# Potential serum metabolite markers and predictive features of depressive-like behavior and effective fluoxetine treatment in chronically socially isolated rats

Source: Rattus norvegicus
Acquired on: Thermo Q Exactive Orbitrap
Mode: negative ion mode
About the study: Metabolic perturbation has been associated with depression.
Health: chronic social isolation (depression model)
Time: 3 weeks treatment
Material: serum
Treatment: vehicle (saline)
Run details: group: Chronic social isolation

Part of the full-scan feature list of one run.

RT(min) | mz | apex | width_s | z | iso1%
1.63 | 120.9024 | 2.4e5 | 16 | - | -
1.63 | 197.8086 | 1.7e5 | 16 | - | -
1.68 | 230.1033 | 2.9e5 | 19 | - | -
1.68 | 188.9503 | 2.1e5 | 32 | - | -
1.68 | 85.0299 | 1.3e5 | 29 | - | -
1.74 | 89.0166 | 4.4e5 | 13 | - | -
1.74 | 245.0487 | 3.2e5 | 13 | - | -
1.74 | 100.9345 | 1.5e5 | 32 | - | -
1.79 | 329.0698 | 4.8e5 | 13 | - | -
1.79 | 265.0751 | 4.7e5 | 13 | - | -
1.79 | 337.0386 | 3.1e5 | 10 | - | -
1.79 | 134.9769 | 9.1e4 | 13 | - | -
1.79 | 293.1063 | 8.2e4 | 13 | - | -
1.79 | 276.0179 | 5.7e4 | 19 | - | -
1.84 | 389.0909 | 4.6e5 | 13 | - | -
1.84 | 324.0004 | 2.5e5 | 29 | 1 | 19
1.84 | 247.0282 | 1.7e5 | 23 | - | -
1.84 | 101.0255 | 1.1e5 | 13 | - | -
1.84 | 216.0879 | 8.6e4 | 10 | - | -
1.90 | 161.0466 | 5.2e5 | 13 | - | -
1.90 | 188.0030 | 2.8e5 | 13 | - | -
1.90 | 174.0779 | 1.4e5 | 13 | - | -
1.90 | 279.0000 | 1.1e5 | 16 | - | -
1.90 | 159.0308 | 7.0e4 | 23 | - | -
1.90 | 89.0433 | 4.7e4 | 26 | - | -
1.90 | 217.1088 | 3.0e4 | 13 | - | -
1.95 | 199.0077 | 1.7e5 | 16 | - | -
1.95 | 319.1395 | 1.1e5 | 16 | - | -
1.95 | 127.0162 | 6.9e4 | 23 | - | -
1.95 | 162.8401 | 5.6e4 | 29 | - | -
1.95 | 160.8430 | 4.7e4 | 45 | - | -
2.01 | 231.0335 | 3.1e5 | 13 | - | -
2.01 | 117.0241 | 2.6e5 | 13 | - | -
2.01 | 152.9873 | 2.2e5 | 13 | - | -
2.01 | 243.0333 | 2.2e5 | 13 | - | -
2.01 | 177.0235 | 2.0e5 | 13 | - | -
2.01 | 258.0443 | 1.7e5 | 13 | - | -
2.01 | 373.1323 | 1.3e5 | 23 | - | -
2.01 | 274.0388 | 1.3e5 | 13 | - | -
2.01 | 273.0438 | 1.3e5 | 13 | - | -
2.01 | 192.9818 | 9.6e4 | 23 | - | -
2.01 | 289.0383 | 7.7e4 | 16 | - | -
2.01 | 353.0337 | 6.5e4 | 19 | - | -
2.01 | 857.5183 | 3.9e4 | 49 | - | -
2.01 | 134.0008 | 2.3e4 | 52 | - | -
2.06 | 235.0461 | 5.4e5 | 13 | - | -
2.06 | 74.0330 | 4.0e5 | 13 | - | -
2.06 | 99.0097 | 2.7e5 | 10 | - | -
2.06 | 201.9975 | 7.5e4 | 13 | - | -
2.06 | 175.0256 | 6.7e4 | 10 | - | -
2.06 | 361.1170 | 6.6e4 | 13 | - | -
2.06 | 280.9202 | 3.0e4 | 13 | - | -
2.06 | 146.9671 | 3.0e4 | 35 | - | -
2.11 | 117.0570 | 1.8e5 | 26 | - | -
2.11 | 653.3016 | 1.3e5 | 16 | 1 | 44
2.11 | 885.5500 | 7.6e4 | 55 | - | -
2.11 | 173.0827 | 6.6e4 | 16 | - | -
2.11 | 150.9989 | 3.9e4 | 189 | - | -
2.17 | 250.0720 | 4.4e5 | 13 | - | -
2.17 | 173.0270 | 1.0e5 | 13 | - | -
2.17 | 153.0202 | 1.0e5 | 10 | - | -
2.17 | 231.0876 | 7.5e4 | 26 | - | -
2.17 | 320.1172 | 5.9e4 | 19 | - | -
2.17 | 107.0515 | 3.7e4 | 23 | - | -
2.22 | 190.0364 | 3.7e5 | 10 | - | -
2.22 | 74.0249 | 3.5e5 | 10 | - | -
2.22 | 180.8797 | 2.4e5 | 23 | - | -
2.22 | 361.1503 | 1.0e5 | 10 | - | -
2.22 | 162.0240 | 6.4e4 | 16 | - | -
2.22 | 187.0619 | 3.9e4 | 19 | - | -
2.22 | 182.8751 | 2.4e4 | 23 | - | -
2.27 | 96.9610 | 3.0e5 | 13 | - | -
2.27 | 244.9926 | 1.2e5 | 10 | - | -
2.27 | 423.0391 | 5.5e4 | 13 | - | -
2.27 | 79.9566 | 5.4e4 | 10 | - | -
2.33 | 162.0498 | 2.6e5 | 13 | - | -
2.33 | 171.0131 | 2.0e5 | 16 | - | -
2.33 | 144.0313 | 1.5e5 | 13 | - | -
2.33 | 99.0461 | 1.2e5 | 10 | - | -
2.33 | 333.1552 | 7.9e4 | 13 | - | -
2.33 | 248.0599 | 7.5e4 | 13 | - | -
2.33 | 248.0235 | 5.6e4 | 13 | - | -
2.33 | 84.9911 | 1.8e4 | 33 | - | -
2.38 | 135.0464 | 5.2e5 | 10 | - | -
2.38 | 163.0411 | 1.5e5 | 16 | - | -
2.38 | 101.0255 | 8.7e4 | 16 | - | -
2.38 | 209.0671 | 7.7e4 | 13 | - | -
2.38 | 216.0880 | 5.6e4 | 13 | - | -
2.38 | 190.0516 | 5.0e4 | 20 | - | -
2.38 | 89.0425 | 3.4e4 | 69 | - | -
2.38 | 385.1503 | 1.9e4 | 30 | - | -
2.44 | 217.0528 | 5.3e5 | 13 | - | -
2.44 | 75.0089 | 4.9e5 | 20 | - | -
2.44 | 251.0595 | 4.6e5 | 13 | - | -
2.44 | 311.0230 | 3.5e5 | 17 | 1 | 13
2.44 | 238.9692 | 3.3e5 | 13 | - | -
2.44 | 349.0021 | 2.0e5 | 17 | - | -
2.44 | 89.0354 | 1.4e5 | 39 | - | -
2.44 | 119.0514 | 1.2e5 | 13 | - | -
2.44 | 138.0318 | 3.4e4 | 23 | - | -
2.44 | 165.0565 | 1.8e4 | 23 | - | -
2.49 | 169.0185 | 2.0e5 | 13 | - | -
2.49 | 215.1043 | 1.8e5 | 17 | - | -
2.49 | 202.0727 | 1.6e5 | 13 | - | -
2.49 | 363.0755 | 1.5e5 | 13 | - | -
2.49 | 108.0468 | 1.5e5 | 13 | - | -
2.49 | 259.1297 | 1.2e5 | 13 | - | -
2.49 | 134.0551 | 1.2e5 | 36 | - | -
2.49 | 116.0518 | 1.1e5 | 17 | - | -
2.49 | 247.0281 | 8.9e4 | 10 | - | -
2.49 | 258.0079 | 8.4e4 | 13 | - | -
2.49 | 209.0130 | 6.6e4 | 17 | - | -
2.49 | 239.0598 | 6.5e4 | 17 | - | -
2.49 | 243.9680 | 6.4e4 | 26 | - | -
2.49 | 115.0220 | 3.9e4 | 13 | - | -
2.49 | 179.0392 | 2.5e4 | 17 | - | -
2.49 | 114.0209 | 2.4e4 | 20 | - | -
2.55 | 134.8959 | 3.2e5 | 30 | - | -
2.55 | 253.0176 | 2.3e5 | 13 | - | -
2.55 | 102.0206 | 2.2e5 | 17 | - | -
2.55 | 89.0475 | 1.6e5 | 17 | - | -
2.55 | 136.8927 | 7.2e4 | 30 | - | -
2.55 | 198.0413 | 5.9e4 | 20 | - | -
2.55 | 181.0185 | 2.5e4 | 59 | - | -
2.55 | 154.9972 | 2.3e4 | 20 | - | -
2.55 | 144.0676 | 2.2e4 | 59 | - | -
2.55 | 200.0569 | 1.9e4 | 23 | - | -
2.55 | 69.0094 | 1.7e4 | 33 | - | -
2.55 | 144.9608 | 1.7e4 | 23 | - | -
2.60 | 670.4174 | 1.9e5 | 10 | 1 | 46
2.60 | 229.0177 | 1.4e5 | 20 | - | -
2.60 | 633.4368 | 1.2e5 | 13 | - | -
2.60 | 218.0131 | 1.1e5 | 27 | - | -
2.60 | 496.2733 | 9.4e4 | 13 | 1 | 38
2.60 | 645.3951 | 6.2e4 | 13 | - | -
2.60 | 172.0412 | 1.7e4 | 23 | - | -
2.60 | 186.9348 | 1.6e4 | 13 | - | -
2.66 | 263.0438 | 4.6e5 | 13 | - | -
2.66 | 605.4057 | 3.0e5 | 17 | 1 | 33
2.66 | 273.0648 | 2.0e5 | 13 | - | -
2.66 | 290.0629 | 1.8e5 | 10 | - | -
2.66 | 204.0881 | 1.4e5 | 13 | - | -
2.66 | 315.0833 | 1.2e5 | 10 | - | -
2.66 | 179.0027 | 1.1e5 | 13 | - | -
2.66 | 345.1015 | 9.1e4 | 13 | - | -
2.66 | 111.0213 | 6.5e4 | 13 | - | -
2.66 | 153.0567 | 3.3e4 | 20 | - | -
2.66 | 138.0318 | 3.2e4 | 13 | - | -
2.66 | 135.0560 | 1.8e4 | 30 | - | -
2.71 | 642.3860 | 5.0e5 | 13 | 1 | 43
2.71 | 64.3787 | 2.5e5 | 13 | - | -
2.71 | 785.3792 | 2.2e5 | 13 | - | -
2.71 | 203.9976 | 1.2e5 | 13 | - | -
2.71 | 446.1219 | 8.2e4 | 13 | - | -
2.71 | 64.4903 | 5.7e4 | 13 | - | -
2.71 | 309.1011 | 4.2e4 | 13 | - | -
2.71 | 125.0255 | 3.6e4 | 33 | - | -
2.71 | 160.0084 | 2.4e4 | 13 | - | -
2.77 | 615.3671 | 4.7e5 | 17 | 1 | 40
2.77 | 577.3743 | 3.9e5 | 13 | 1 | 36
2.77 | 137.0368 | 2.7e5 | 10 | - | -
2.77 | 262.0024 | 1.9e5 | 13 | - | -
2.77 | 177.0412 | 1.9e5 | 17 | - | -
2.77 | 145.0517 | 1.8e5 | 23 | - | -
2.77 | 89.0470 | 1.2e5 | 17 | - | -
2.77 | 201.0233 | 1.1e5 | 40 | - | -
2.77 | 105.0205 | 1.1e5 | 27 | - | -
2.77 | 133.0154 | 1.0e5 | 49 | - | -
2.77 | 203.0568 | 9.5e4 | 46 | - | -
2.77 | 271.1297 | 7.1e4 | 10 | - | -
2.77 | 165.0235 | 7.0e4 | 23 | - | -
2.77 | 159.0308 | 6.6e4 | 13 | - | -
2.77 | 436.0933 | 5.7e4 | 13 | - | -
2.77 | 157.8728 | 4.7e4 | 26 | - | -
2.77 | 438.0897 | 4.6e4 | 13 | - | -
2.77 | 389.2179 | 3.8e4 | 13 | - | -
2.77 | 448.1186 | 3.5e4 | 13 | - | -
2.77 | 276.0543 | 3.5e4 | 30 | - | -
2.77 | 219.0137 | 3.3e4 | 13 | - | -
2.77 | 148.9923 | 3.0e4 | 17 | - | -
2.77 | 88.0046 | 2.3e4 | 20 | - | -
2.77 | 140.9971 | 2.3e4 | 20 | - | -
2.77 | 113.0257 | 2.1e4 | 30 | - | -
2.77 | 185.1191 | 2.0e4 | 43 | - | -
2.77 | 217.0720 | 1.6e4 | 30 | - | -
2.83 | 243.0639 | 3.1e5 | 13 | - | -
2.83 | 252.0877 | 2.8e5 | 13 | - | -
2.83 | 174.0779 | 1.1e5 | 30 | - | -
2.83 | 398.1007 | 1.0e5 | 17 | 1 | 24
2.83 | 614.3541 | 9.0e4 | 13 | - | -
2.83 | 234.0620 | 8.6e4 | 23 | - | -
2.83 | 168.0675 | 5.6e4 | 17 | - | -
2.83 | 392.0477 | 4.9e4 | 13 | - | -
2.83 | 147.0308 | 3.6e4 | 23 | - | -
2.83 | 191.0933 | 2.8e4 | 30 | - | -
2.83 | 158.0468 | 2.4e4 | 17 | - | -
2.83 | 303.1084 | 1.5e4 | 40 | - | -
2.88 | 134.0502 | 4.8e5 | 10 | - | -
2.88 | 680.4014 | 2.8e5 | 10 | - | -
2.88 | 347.1168 | 2.1e5 | 17 | 1 | 21
2.88 | 708.4331 | 2.0e5 | 13 | 1 | 38
2.88 | 253.0925 | 1.5e5 | 17 | - | -
2.88 | 200.0206 | 1.2e5 | 10 | - | -
2.88 | 549.3428 | 1.0e5 | 13 | - | -
2.88 | 247.0280 | 8.2e4 | 17 | - | -
2.88 | 494.2578 | 7.4e4 | 17 | - | -
2.88 | 853.4050 | 7.1e4 | 13 | - | -
2.93 | 91.0043 | 4.5e5 | 111 | - | -
2.93 | 134.0385 | 3.7e5 | 16 | - | -
2.93 | 464.3011 | 3.2e5 | 13 | 1 | 25
2.93 | 164.0130 | 2.6e5 | 20 | - | -
2.93 | 133.0307 | 2.4e5 | 20 | - | -
2.93 | 456.0602 | 2.0e5 | 13 | - | -
2.93 | 178.0280 | 1.8e5 | 13 | - | -
2.93 | 226.0183 | 1.6e5 | 13 | 1 | 10
2.93 | 523.3269 | 1.1e5 | 13 | - | -
2.93 | 155.8752 | 8.9e4 | 46 | - | -
2.93 | 426.0497 | 8.4e4 | 10 | - | -
2.93 | 352.1224 | 7.7e4 | 13 | - | -
2.93 | 166.0099 | 7.4e4 | 20 | - | -
2.93 | 108.0467 | 5.8e4 | 16 | - | -
2.93 | 68.2531 | 5.6e4 | 16 | - | -
2.93 | 149.0617 | 3.9e4 | 16 | - | -
2.93 | 263.0913 | 3.5e4 | 13 | - | -
2.93 | 196.0233 | 3.1e4 | 16 | - | -
2.93 | 122.0260 | 2.9e4 | 69 | - | -
2.93 | 231.0876 | 2.7e4 | 23 | - | -
2.93 | 122.0009 | 2.5e4 | 69 | - | -
2.93 | 189.9506 | 2.1e4 | 43 | - | -
2.93 | 231.0624 | 1.8e4 | 13 | - | -
2.93 | 233.1545 | 1.5e4 | 23 | - | -
2.99 | 484.0009 | 3.3e5 | 13 | - | -
2.99 | 187.0255 | 2.6e5 | 13 | - | -
2.99 | 128.0316 | 2.1e5 | 20 | - | -
2.99 | 279.0596 | 1.9e5 | 20 | 1 | 16
2.99 | 128.0326 | 1.8e5 | 13 | - | -
2.99 | 162.0570 | 1.6e5 | 13 | - | -
2.99 | 132.8690 | 1.5e5 | 33 | - | -
2.99 | 227.9610 | 1.2e5 | 20 | - | -
2.99 | 179.0028 | 1.0e5 | 13 | - | -
2.99 | 204.0881 | 9.9e4 | 13 | - | -
2.99 | 134.8662 | 8.5e4 | 36 | - | -
2.99 | 162.8949 | 7.5e4 | 29 | - | -
2.99 | 188.0571 | 7.0e4 | 13 | - | -
2.99 | 235.0826 | 6.9e4 | 10 | - | -
2.99 | 128.0430 | 6.8e4 | 16 | - | -
2.99 | 327.1084 | 6.8e4 | 13 | - | -
2.99 | 218.0674 | 6.1e4 | 26 | - | -
2.99 | 489.1179 | 5.7e4 | 13 | - | -
2.99 | 289.0863 | 5.4e4 | 13 | - | -
2.99 | 424.0316 | 4.9e4 | 13 | - | -
2.99 | 208.0655 | 4.9e4 | 13 | - | -
2.99 | 191.0316 | 4.9e4 | 20 | - | -
2.99 | 206.0499 | 4.8e4 | 16 | - | -
2.99 | 143.0360 | 4.8e4 | 16 | - | -
2.99 | 127.9975 | 4.4e4 | 13 | - | -
2.99 | 136.8640 | 3.9e4 | 20 | - | -
2.99 | 352.0132 | 3.4e4 | 13 | - | -
2.99 | 133.0469 | 2.9e4 | 13 | - | -
2.99 | 278.0993 | 2.7e4 | 13 | - | -
2.99 | 170.0466 | 2.7e4 | 20 | - | -
2.99 | 164.8918 | 2.7e4 | 43 | - | -
2.99 | 216.0515 | 2.4e4 | 20 | - | -
2.99 | 736.4638 | 2.3e4 | 13 | - | -
2.99 | 232.0827 | 2.2e4 | 26 | - | -
2.99 | 144.0464 | 2.0e4 | 23 | - | -
2.99 | 120.0467 | 1.9e4 | 26 | - | -
2.99 | 190.0445 | 1.6e4 | 26 | - | -
3.04 | 164.0519 | 5.3e5 | 13 | - | -
3.04 | 363.1661 | 2.4e5 | 13 | - | -
3.04 | 190.0728 | 1.8e5 | 13 | - | -
3.04 | 128.9431 | 1.6e5 | 10 | - | -
3.04 | 162.0405 | 1.4e5 | 13 | - | -
3.04 | 136.9925 | 1.2e5 | 23 | - | -
3.04 | 199.0730 | 1.0e5 | 10 | - | -
3.04 | 237.0441 | 9.7e4 | 16 | - | -
3.04 | 244.0462 | 9.3e4 | 20 | - | -
3.04 | 373.1502 | 8.6e4 | 16 | - | -
3.04 | 412.1168 | 5.0e4 | 30 | - | -
3.04 | 194.0133 | 4.5e4 | 13 | - | -
3.04 | 246.0983 | 4.4e4 | 23 | - | -
3.04 | 556.2986 | 4.2e4 | 20 | - | -
3.04 | 305.1241 | 3.7e4 | 23 | - | -
3.04 | 213.0135 | 2.8e4 | 16 | - | -
3.04 | 166.0475 | 2.5e4 | 13 | - | -
3.04 | 82.0303 | 2.1e4 | 46 | - | -
3.04 | 364.9968 | 1.9e4 | 16 | - | -
3.10 | 197.0131 | 2.4e5 | 16 | - | -
3.10 | 173.0098 | 1.9e5 | 20 | - | -
3.10 | 240.0338 | 1.0e5 | 13 | - | -
3.10 | 201.0887 | 9.9e4 | 16 | - | -
3.10 | 228.9847 | 4.9e4 | 16 | - | -
3.10 | 623.4166 | 3.7e4 | 13 | - | -
3.10 | 185.9945 | 2.7e4 | 23 | - | -
3.10 | 111.0100 | 2.4e4 | 13 | - | -
3.10 | 431.2106 | 2.0e4 | 13 | - | -
3.15 | 414.0960 | 5.1e5 | 16 | 1 | 17
3.15 | 110.9593 | 1.6e5 | 10 | - | -
3.15 | 230.0129 | 1.5e5 | 16 | - | -
3.15 | 228.0340 | 1.1e5 | 16 | - | -
3.15 | 486.0170 | 1.1e5 | 13 | - | -
3.15 | 115.9220 | 8.6e4 | 26 | - | -
3.15 | 248.0775 | 7.8e4 | 23 | - | -
3.15 | 335.1710 | 6.8e4 | 13 | - | -
3.15 | 428.0655 | 2.9e4 | 16 | - | -
3.15 | 209.0671 | 2.8e4 | 16 | - | -
3.15 | 362.0008 | 2.3e4 | 16 | - | -
3.15 | 270.0592 | 2.2e4 | 16 | - | -
3.21 | 120.0396 | 4.7e5 | 16 | - | -
3.21 | 126.9370 | 2.2e5 | 20 | - | -
3.21 | 133.9929 | 1.2e5 | 13 | - | -
3.21 | 197.8085 | 9.9e4 | 20 | - | -
3.21 | 239.0773 | 8.8e4 | 13 | - | -
3.21 | 266.9943 | 8.0e4 | 16 | - | -
3.21 | 121.0671 | 6.2e4 | 13 | - | -
3.21 | 165.0565 | 4.4e4 | 20 | - | -
3.21 | 160.8430 | 3.6e4 | 16 | - | -
3.21 | 162.8402 | 3.2e4 | 13 | - | -
3.21 | 134.0008 | 2.1e4 | 20 | - | -
3.26 | 206.0462 | 3.6e5 | 16 | 1 | 12
3.26 | 112.9730 | 7.7e4 | 16 | - | -
3.26 | 489.0163 | 7.7e4 | 13 | - | -
3.31 | 360.0935 | 1.4e5 | 13 | - | -
3.31 | 318.7370 | 1.1e5 | 13 | - | -
3.31 | 281.0889 | 6.8e4 | 13 | - | -
3.31 | 218.0561 | 3.3e4 | 20 | - | -
3.31 | 442.0911 | 2.7e4 | 13 | - | -
3.37 | 126.9010 | 2.2e5 | 13 | - | -
3.37 | 316.7388 | 1.8e5 | 13 | - | -
3.37 | 333.0745 | 7.9e4 | 10 | - | -
3.37 | 417.1400 | 7.3e4 | 13 | - | -
3.42 | 163.0410 | 2.2e5 | 19 | - | -
3.48 | 103.0047 | 5.2e5 | 35 | - | -
3.48 | 152.0125 | 5.1e5 | 16 | - | -
3.48 | 92.0351 | 4.7e5 | 32 | - | -
3.48 | 164.0519 | 4.6e5 | 10 | - | -
3.48 | 257.0779 | 4.5e5 | 10 | - | -
3.48 | 181.0515 | 4.3e5 | 13 | - | -
3.48 | 119.0318 | 4.0e5 | 19 | - | -
3.48 | 323.0593 | 3.9e5 | 13 | - | -
3.48 | 498.2897 | 3.4e5 | 16 | - | -
3.48 | 119.0398 | 3.2e5 | 16 | - | -
3.48 | 403.1970 | 2.9e5 | 16 | 1 | 31
3.48 | 101.0255 | 2.5e5 | 16 | - | -
3.48 | 72.9932 | 2.4e5 | 16 | - | -
3.48 | 89.0021 | 2.3e5 | 26 | - | -
3.48 | 203.0569 | 2.1e5 | 22 | - | -
3.48 | 100.9346 | 1.9e5 | 39 | - | -
3.48 | 89.0467 | 1.8e5 | 29 | - | -
3.48 | 200.0574 | 1.7e5 | 13 | - | -
3.48 | 142.0520 | 1.6e5 | 16 | - | -
3.48 | 579.3909 | 1.6e5 | 19 | - | -
3.48 | 510.2527 | 1.6e5 | 13 | - | -
3.48 | 323.1165 | 1.6e5 | 16 | - | -
3.48 | 164.0363 | 1.6e5 | 10 | - | -
3.48 | 108.0230 | 1.5e5 | 13 | - | -
3.48 | 280.1240 | 1.5e5 | 10 | - | -
3.48 | 159.0673 | 1.5e5 | 19 | - | -
3.48 | 174.0780 | 1.4e5 | 16 | - | -
3.48 | 512.2685 | 1.4e5 | 10 | - | -
3.48 | 119.0420 | 1.4e5 | 16 | - | -
3.48 | 205.0359 | 1.4e5 | 19 | - | -
3.48 | 105.0206 | 1.2e5 | 19 | - | -
3.48 | 121.0671 | 9.4e4 | 13 | - | -
3.48 | 203.0025 | 8.7e4 | 32 | - | -
3.48 | 89.0479 | 8.0e4 | 55 | - | -
3.48 | 151.0411 | 7.4e4 | 19 | - | -
3.48 | 885.5501 | 7.3e4 | 22 | - | -
3.48 | 130.9311 | 6.6e4 | 22 | - | -
3.48 | 347.1705 | 6.5e4 | 19 | - | -
3.48 | 181.0150 | 6.4e4 | 13 | - | -
3.48 | 183.0500 | 6.1e4 | 10 | - | -
3.53 | 128.9343 | 5.1e5 | 19 | - | -
3.53 | 145.0517 | 5.0e5 | 13 | - | -
3.53 | 75.0090 | 4.8e5 | 16 | - | -
3.53 | 154.0157 | 4.4e5 | 13 | - | -
3.53 | 325.0927 | 4.2e5 | 13 | - | -
3.53 | 217.0656 | 4.0e5 | 13 | - | -
3.53 | 199.0732 | 3.8e5 | 10 | - | -
3.53 | 496.2738 | 3.8e5 | 19 | - | -
3.53 | 284.9685 | 3.6e5 | 13 | - | -
3.53 | 160.0625 | 3.4e5 | 16 | - | -
3.53 | 230.9974 | 3.1e5 | 22 | - | -
3.53 | 73.0296 | 3.1e5 | 19 | - | -
3.53 | 177.0775 | 3.0e5 | 10 | - | -
3.53 | 361.0528 | 2.9e5 | 10 | - | -
3.53 | 116.9299 | 2.8e5 | 16 | - | -
3.53 | 117.0571 | 2.7e5 | 16 | - | -
3.53 | 99.0097 | 2.5e5 | 19 | - | -
3.53 | 453.1765 | 2.4e5 | 13 | - | -
3.53 | 131.0361 | 2.3e5 | 13 | - | -
3.53 | 265.1472 | 2.0e5 | 16 | - | -
3.53 | 201.0231 | 1.8e5 | 19 | - | -
3.53 | 131.0726 | 1.8e5 | 16 | - | -
3.53 | 178.0517 | 1.7e5 | 16 | - | -
3.53 | 113.0258 | 1.7e5 | 19 | - | -
3.53 | 345.1552 | 1.5e5 | 13 | - | -
3.53 | 325.1844 | 1.5e5 | 13 | - | -
3.53 | 163.0622 | 1.4e5 | 13 | - | -
3.53 | 688.9379 | 1.4e5 | 13 | - | -
